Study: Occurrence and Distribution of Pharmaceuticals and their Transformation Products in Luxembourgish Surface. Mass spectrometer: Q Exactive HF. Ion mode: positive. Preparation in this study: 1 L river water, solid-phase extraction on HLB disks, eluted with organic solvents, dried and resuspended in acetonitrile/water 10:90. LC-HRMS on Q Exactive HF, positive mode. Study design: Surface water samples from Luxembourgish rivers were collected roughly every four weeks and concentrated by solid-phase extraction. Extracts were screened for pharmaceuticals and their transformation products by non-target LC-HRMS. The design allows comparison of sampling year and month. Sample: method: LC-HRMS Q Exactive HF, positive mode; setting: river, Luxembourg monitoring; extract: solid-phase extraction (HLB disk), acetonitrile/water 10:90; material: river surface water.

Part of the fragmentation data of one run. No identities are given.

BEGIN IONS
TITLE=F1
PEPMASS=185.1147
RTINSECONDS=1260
60.9621 3
153.0884 4
157.1014 4
185.1150 100
END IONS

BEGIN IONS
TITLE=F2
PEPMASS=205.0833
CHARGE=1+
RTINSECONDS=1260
58.8926 4
116.1070 36
121.1012 6
153.1944 5
205.0839 100
END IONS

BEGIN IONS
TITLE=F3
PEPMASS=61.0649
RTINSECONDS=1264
61.0398 12
61.0650 100
61.0843 33
END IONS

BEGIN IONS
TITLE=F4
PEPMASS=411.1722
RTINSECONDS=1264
80.9479 41
90.9767 17
117.0311 100
158.9642 7
180.9929 10
206.8822 17
216.9228 10
274.9984 7
285.1791 7
411.1751 11
END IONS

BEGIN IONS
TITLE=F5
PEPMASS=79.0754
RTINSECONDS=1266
61.0108 35
62.0186 7
62.9900 4
63.9979 100
END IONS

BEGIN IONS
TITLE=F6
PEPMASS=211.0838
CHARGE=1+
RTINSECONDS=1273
100.0441 5
152.8465 4
211.0844 100
END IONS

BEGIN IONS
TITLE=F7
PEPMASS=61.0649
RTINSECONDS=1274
61.0398 11
61.0650 100
61.0843 34
END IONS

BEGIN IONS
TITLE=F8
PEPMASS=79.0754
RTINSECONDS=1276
61.0109 28
62.0186 7
62.9901 3
63.9979 100
END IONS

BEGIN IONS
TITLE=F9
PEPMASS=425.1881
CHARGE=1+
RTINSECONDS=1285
59.0493 5
80.9479 20
90.9766 8
117.0312 100
180.9929 10
281.1356 5
289.0147 4
299.1956 24
357.1462 21
365.1924 22
END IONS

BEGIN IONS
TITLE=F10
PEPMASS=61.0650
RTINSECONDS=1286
55.9844 1
61.0650 100
END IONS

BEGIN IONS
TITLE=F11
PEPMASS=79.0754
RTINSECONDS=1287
61.0108 37
62.0187 8
62.9901 3
63.9979 100
74.0965 2
END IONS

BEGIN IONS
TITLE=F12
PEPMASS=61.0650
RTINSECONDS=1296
61.0398 12
61.0650 100
61.0843 38
END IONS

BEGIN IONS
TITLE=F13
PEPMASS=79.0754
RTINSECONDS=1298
61.0108 32
62.0187 8
62.9901 4
63.9979 100
END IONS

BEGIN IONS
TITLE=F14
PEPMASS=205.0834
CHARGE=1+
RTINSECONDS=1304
87.0442 6
116.1071 46
135.1174 5
149.0235 8
205.0837 100
END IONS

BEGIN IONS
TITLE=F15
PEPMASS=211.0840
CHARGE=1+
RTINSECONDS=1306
58.0635 3
117.1429 4
211.0844 100
END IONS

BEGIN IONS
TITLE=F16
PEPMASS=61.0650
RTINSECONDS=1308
61.0398 14
61.0650 100
61.0843 39
END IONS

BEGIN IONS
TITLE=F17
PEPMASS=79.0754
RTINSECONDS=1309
61.0108 33
62.0186 8
62.9900 4
63.9979 100
END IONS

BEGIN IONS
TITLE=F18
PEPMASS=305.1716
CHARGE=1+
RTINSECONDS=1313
53.0816 1
90.9767 1
168.9544 2
260.9911 12
275.0066 4
276.9859 2
279.0018 7
291.0012 9
293.0175 4
305.1726 100
END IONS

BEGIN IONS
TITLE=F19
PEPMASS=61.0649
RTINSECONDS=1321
51.0047 1
61.0650 100
END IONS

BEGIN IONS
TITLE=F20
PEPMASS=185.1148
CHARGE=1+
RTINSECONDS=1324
130.8784 3
149.8547 3
153.0885 4
154.0120 3
185.1151 100
END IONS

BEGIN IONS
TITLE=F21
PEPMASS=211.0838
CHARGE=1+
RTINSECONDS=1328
59.0593 6
109.1012 6
211.0844 100
END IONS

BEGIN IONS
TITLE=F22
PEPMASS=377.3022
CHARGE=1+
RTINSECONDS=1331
88.9341 6
90.9768 10
98.8929 5
117.0313 8
158.9648 6
240.0278 17
241.0310 58
289.8804 6
377.3018 100
END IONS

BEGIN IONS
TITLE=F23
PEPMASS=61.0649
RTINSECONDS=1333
61.0398 13
61.0650 100
61.0843 45
END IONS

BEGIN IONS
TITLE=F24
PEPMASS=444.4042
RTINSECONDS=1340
58.0142 3
65.0316 3
74.0599 3
74.0965 100
90.9766 8
158.9643 6
172.9800 5
240.0275 73
308.0141 4
413.7375 4
END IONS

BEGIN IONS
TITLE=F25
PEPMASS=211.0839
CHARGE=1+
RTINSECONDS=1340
71.0746 4
121.9721 4
174.9520 4
211.0842 100
END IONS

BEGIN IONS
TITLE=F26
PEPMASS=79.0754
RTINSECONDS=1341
61.0108 35
62.0187 8
62.9901 2
63.9979 100
END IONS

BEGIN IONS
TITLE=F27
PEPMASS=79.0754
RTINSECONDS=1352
61.0108 34
62.0186 6
63.9979 100
END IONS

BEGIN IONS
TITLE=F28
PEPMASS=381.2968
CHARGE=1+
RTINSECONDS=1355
90.9766 10
121.1015 6
171.0629 63
192.0926 5
245.1486 6
257.2112 6
313.0434 12
353.4087 6
376.4458 6
381.2968 100
END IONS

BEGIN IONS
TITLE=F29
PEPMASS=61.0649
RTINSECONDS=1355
61.0398 12
61.0649 100
61.0842 44
END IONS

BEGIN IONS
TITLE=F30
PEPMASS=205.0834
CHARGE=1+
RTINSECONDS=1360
72.0529 4
86.0853 4
116.1071 39
129.1259 4
148.0462 5
149.0232 6
187.0757 4
191.9899 5
203.0328 5
205.0836 100
END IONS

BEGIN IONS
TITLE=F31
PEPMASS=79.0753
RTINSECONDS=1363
61.0108 36
62.0187 8
62.9899 3
63.9979 100
END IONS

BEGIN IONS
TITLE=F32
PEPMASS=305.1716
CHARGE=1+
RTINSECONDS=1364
168.9544 2
246.9754 2
260.9910 19
272.9576 2
275.0072 6
276.9857 3
279.0019 6
291.0015 12
293.0171 8
305.1727 100
END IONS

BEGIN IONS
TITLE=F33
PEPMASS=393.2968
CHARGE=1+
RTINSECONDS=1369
57.0700 5
197.9796 2
240.0274 3
277.8951 2
281.0391 22
281.1720 10
306.1015 2
316.0878 2
337.1024 14
393.2970 100
END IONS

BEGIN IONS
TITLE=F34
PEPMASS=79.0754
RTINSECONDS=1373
61.0108 35
62.0186 9
62.9901 3
63.9979 100
END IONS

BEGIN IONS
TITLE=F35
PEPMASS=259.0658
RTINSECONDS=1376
185.0295 4
201.0246 9
215.0401 100
231.0349 7
245.0505 67
END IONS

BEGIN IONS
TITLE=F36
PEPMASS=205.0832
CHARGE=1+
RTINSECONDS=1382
71.0602 6
75.0921 7
116.1070 43
149.0230 8
205.0834 100
END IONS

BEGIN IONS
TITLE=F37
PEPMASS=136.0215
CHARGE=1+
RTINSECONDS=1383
71.0161 1
91.0542 1
136.0216 100
END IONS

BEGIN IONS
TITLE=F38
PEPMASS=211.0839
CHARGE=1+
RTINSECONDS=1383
95.0858 5
98.9844 5
211.0844 100
END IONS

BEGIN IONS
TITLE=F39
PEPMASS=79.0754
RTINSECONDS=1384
61.0108 34
62.0187 9
63.9979 100
END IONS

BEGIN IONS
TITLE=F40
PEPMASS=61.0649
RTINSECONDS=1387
61.0398 11
61.0649 100
61.0843 32
END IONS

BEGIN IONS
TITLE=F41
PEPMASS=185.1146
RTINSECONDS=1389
119.8790 5
185.1148 100
END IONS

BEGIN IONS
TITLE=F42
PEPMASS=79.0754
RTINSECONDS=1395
52.3199 2
61.0108 33
62.0186 9
62.9900 4
63.9978 100
END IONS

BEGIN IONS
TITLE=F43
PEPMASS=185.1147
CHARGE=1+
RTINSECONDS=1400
65.0537 3
103.8908 3
185.1151 100
END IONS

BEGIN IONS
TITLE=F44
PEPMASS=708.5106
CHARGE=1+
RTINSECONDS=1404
57.0701 3
90.9767 2
210.1293 2
439.2036 12
495.2658 100
551.3288 76
607.3909 19
663.4534 2
END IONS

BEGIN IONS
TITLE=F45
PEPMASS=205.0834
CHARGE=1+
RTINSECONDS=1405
51.0385 5
52.0364 6
61.9412 6
116.1070 43
127.1110 6
129.9804 6
149.0236 7
205.0837 100
END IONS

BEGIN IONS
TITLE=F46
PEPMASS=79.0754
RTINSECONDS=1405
61.0108 34
62.0187 8
62.9901 3
63.9979 100
END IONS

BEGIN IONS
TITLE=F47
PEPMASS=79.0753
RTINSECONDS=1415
61.0108 31
62.0186 9
62.9901 2
63.9978 100
END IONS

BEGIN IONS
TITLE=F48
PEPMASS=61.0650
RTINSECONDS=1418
54.9742 1
61.0649 100
END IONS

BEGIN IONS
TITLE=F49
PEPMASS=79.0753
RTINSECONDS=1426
61.0108 34
62.0186 8
62.9900 4
63.9979 100
END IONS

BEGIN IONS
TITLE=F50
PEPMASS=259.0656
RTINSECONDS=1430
185.0296 5
201.0243 11
215.0401 100
229.0557 2
231.0349 6
245.0505 65
END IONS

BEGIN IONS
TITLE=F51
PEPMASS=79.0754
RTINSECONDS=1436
61.0108 32
62.0186 5
62.9901 4
63.9979 100
END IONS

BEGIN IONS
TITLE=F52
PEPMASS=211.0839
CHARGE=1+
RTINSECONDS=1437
55.0809 3
76.8933 3
77.0553 3
98.9841 5
211.0843 100
END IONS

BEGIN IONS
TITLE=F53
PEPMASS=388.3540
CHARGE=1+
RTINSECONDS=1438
89.0597 12
90.1040 4
112.1514 5
126.0932 4
133.0862 9
177.1120 4
184.8888 13
252.8756 6
254.8708 4
388.3548 100
END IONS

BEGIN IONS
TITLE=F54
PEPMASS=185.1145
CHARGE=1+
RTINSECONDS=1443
67.0749 4
153.0891 5
159.1670 4
161.8236 4
185.1151 100
END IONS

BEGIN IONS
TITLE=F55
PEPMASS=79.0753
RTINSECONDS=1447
50.1070 2
56.7472 2
61.0108 33
61.5294 2
62.0186 8
62.9900 5
63.9979 100
69.4743 2
END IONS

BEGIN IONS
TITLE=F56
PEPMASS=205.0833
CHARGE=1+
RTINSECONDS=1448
90.9767 55
116.1070 54
120.0207 5
141.0008 6
205.0836 100
END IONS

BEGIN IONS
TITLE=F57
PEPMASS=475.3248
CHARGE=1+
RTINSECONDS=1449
57.0701 2
251.0465 7
307.1090 26
363.1716 31
475.3253 100
END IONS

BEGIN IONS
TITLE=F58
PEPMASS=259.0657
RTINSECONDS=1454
183.0142 2
185.0296 4
201.0246 9
215.0401 100
231.0348 7
245.0505 66
END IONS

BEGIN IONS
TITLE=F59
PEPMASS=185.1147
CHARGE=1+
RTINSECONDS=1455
65.8991 3
69.0701 3
106.9586 3
116.9311 3
138.9546 3
153.0889 4
167.1073 3
185.1150 100
END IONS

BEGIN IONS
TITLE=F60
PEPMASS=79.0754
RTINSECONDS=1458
51.5691 2
58.2853 3
61.0108 41
62.0186 9
62.9901 3
63.9979 100
END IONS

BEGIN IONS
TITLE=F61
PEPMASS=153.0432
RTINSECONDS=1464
104.9482 60
106.9638 100
116.9481 6
118.9638 21
120.9794 59
122.9587 18
124.9743 9
134.9587 11
136.9744 10
138.9900 5
END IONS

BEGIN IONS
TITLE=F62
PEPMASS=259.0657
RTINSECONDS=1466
185.0296 4
201.0246 8
215.0402 100
231.0352 6
245.0506 69
END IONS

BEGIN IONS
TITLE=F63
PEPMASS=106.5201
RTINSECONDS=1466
57.0036 25
79.0432 28
79.0543 54
81.0447 100
88.0042 57
91.0544 72
97.0096 39
104.9481 28
END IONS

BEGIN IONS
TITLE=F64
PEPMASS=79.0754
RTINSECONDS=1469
61.0108 29
62.0186 9
62.9901 2
63.9979 100
END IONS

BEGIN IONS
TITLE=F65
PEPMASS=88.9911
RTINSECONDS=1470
56.9650 4
57.0337 3
71.0685 7
72.0444 100
END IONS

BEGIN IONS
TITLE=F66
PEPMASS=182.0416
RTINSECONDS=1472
84.9597 100
85.9631 34
102.9703 18
103.9738 5
116.9859 12
117.9894 5
120.9808 7
134.9966 13
135.9928 5
136.0000 11
END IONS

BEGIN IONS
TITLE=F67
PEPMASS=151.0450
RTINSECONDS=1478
72.9371 7
86.9558 4
88.9684 10
90.9477 20
102.9477 6
104.9634 100
108.9583 7
118.9790 44
122.9739 53
136.9896 55
END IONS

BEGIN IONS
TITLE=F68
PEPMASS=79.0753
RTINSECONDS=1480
61.0108 34
62.0186 10
62.9900 3
63.9979 100
END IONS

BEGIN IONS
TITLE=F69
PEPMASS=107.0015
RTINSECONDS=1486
79.0541 39
81.0448 100
91.0543 68
105.0699 26
END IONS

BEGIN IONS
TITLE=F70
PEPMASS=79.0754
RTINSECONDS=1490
61.0108 37
62.0186 8
62.9900 2
63.9978 100
END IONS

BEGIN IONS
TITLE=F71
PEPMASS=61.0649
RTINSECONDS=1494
61.0398 11
61.0650 100
61.0843 15
END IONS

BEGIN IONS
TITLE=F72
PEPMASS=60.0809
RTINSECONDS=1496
60.0446 16
60.0558 14
60.0809 100
END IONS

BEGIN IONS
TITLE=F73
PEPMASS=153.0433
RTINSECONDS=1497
56.9650 17
88.9527 21
104.9482 55
106.9638 100
118.9638 21
120.9794 59
122.9587 17
125.0390 14
134.9587 11
136.9744 10
END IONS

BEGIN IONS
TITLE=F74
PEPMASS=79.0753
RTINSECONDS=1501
61.0108 33
62.0186 7
62.9901 3
63.9979 100
END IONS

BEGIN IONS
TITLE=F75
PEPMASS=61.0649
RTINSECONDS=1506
61.0398 14
61.0649 100
61.0870 1
END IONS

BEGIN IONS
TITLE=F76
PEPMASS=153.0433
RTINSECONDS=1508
56.9650 18
70.9805 10
88.9526 22
104.9482 53
106.9638 100
118.9638 19
120.9794 53
122.9587 18
124.9743 11
125.0389 44
END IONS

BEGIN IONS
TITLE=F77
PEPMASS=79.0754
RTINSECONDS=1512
61.0108 33
62.0186 8
62.9900 2
63.9979 100
END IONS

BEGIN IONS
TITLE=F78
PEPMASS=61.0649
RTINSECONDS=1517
61.0108 1
61.0398 27
61.0650 100
61.0843 20
END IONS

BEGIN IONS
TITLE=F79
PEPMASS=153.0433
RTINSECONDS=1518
56.9650 24
70.9805 12
88.9527 17
104.9482 54
106.9638 100
111.0234 14
118.9638 19
120.9794 48
122.9587 17
125.0390 45
END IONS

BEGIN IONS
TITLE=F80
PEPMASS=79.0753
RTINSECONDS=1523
61.0108 35
62.0186 8
62.9900 4
63.9979 100
END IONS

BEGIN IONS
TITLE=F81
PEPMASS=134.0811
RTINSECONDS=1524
56.0497 10
57.0337 17
69.0336 2
79.0540 2
86.0601 16
87.0439 1
104.0706 14
106.0732 2
116.0706 23
134.0811 100
END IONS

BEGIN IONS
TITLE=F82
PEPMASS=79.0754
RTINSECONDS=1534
61.0108 36
62.0186 7
62.9901 4
63.9979 100
END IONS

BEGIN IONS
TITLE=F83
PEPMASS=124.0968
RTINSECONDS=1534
56.0495 70
59.9304 93
71.8989 31
73.9478 29
82.0732 36
83.0602 32
104.0704 65
106.0651 42
106.0747 78
109.9670 100
END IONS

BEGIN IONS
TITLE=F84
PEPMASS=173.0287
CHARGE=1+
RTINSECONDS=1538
111.0441 3
116.9662 4
130.9819 7
144.9975 7
155.0703 4
156.9976 4
159.0131 100
173.0289 16
END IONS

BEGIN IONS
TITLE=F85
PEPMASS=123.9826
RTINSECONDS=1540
56.0496 66
59.9303 66
78.9762 28
82.0732 43
83.0602 38
104.0707 80
106.0748 85
109.9669 100
END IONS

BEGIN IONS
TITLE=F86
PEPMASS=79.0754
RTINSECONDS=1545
61.0108 37
62.0186 8
62.9900 4
63.9978 100
END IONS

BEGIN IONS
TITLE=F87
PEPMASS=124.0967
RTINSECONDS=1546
56.0497 85
59.9305 55
68.0496 33
82.0733 55
83.0604 76
96.0444 70
104.0707 48
106.0750 93
109.9670 100
END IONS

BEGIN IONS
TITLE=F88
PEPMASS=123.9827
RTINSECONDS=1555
56.0497 100
59.9304 57
81.0699 40
82.0732 44
96.0445 49
96.0809 66
104.0708 55
106.0749 89
107.0855 45
109.9670 62
END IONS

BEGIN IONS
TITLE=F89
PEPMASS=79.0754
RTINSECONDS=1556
61.0108 36
62.0186 8
62.9900 3
63.9979 100
END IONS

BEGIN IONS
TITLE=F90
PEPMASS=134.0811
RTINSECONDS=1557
56.0497 11
57.0337 14
79.0543 4
86.0600 16
104.0707 13
105.9635 3
106.0653 5
106.0734 4
116.0706 23
134.0810 100
END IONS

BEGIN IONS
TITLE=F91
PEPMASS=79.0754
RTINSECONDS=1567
61.0108 35
62.0186 8
62.9901 3
63.9979 100
END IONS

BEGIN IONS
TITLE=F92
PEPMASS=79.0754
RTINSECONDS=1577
61.0108 35
62.0186 9
62.9900 3
63.9978 100
END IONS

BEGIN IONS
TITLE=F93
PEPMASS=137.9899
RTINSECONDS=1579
75.9535 43
90.9476 82
91.9481 62
97.0398 53
104.9634 68
105.9637 100
110.0600 72
120.0443 74
120.0809 89
123.9739 58
END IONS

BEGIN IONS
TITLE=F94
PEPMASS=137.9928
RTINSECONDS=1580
77.9515 46
90.9476 49
91.9482 51
94.9986 45
97.0397 76
101.8722 54
105.9638 100
120.0808 46
121.0285 80
124.0392 90
END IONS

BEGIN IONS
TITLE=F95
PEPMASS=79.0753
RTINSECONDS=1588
61.0108 35
62.0186 8
62.9901 3
63.9979 100
END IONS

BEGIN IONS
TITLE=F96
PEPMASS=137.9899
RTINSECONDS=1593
79.0253 40
90.9477 65
105.9633 57
110.0601 100
121.0283 60
133.0252 40
END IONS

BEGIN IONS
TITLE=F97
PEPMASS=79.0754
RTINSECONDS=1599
61.0108 35
62.0186 9
62.9901 3
63.9978 100
END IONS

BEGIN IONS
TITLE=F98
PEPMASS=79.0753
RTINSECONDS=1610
61.0108 35
62.0186 8
62.9901 3
63.9978 100
END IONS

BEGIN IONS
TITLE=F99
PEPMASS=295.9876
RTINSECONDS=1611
200.0244 3
201.8645 4
207.0189 16
219.8750 11
249.9826 3
267.9933 100
282.0088 7
286.0044 2
END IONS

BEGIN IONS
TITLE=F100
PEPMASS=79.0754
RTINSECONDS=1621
61.0108 35
62.0186 8
62.9900 3
63.9979 100
END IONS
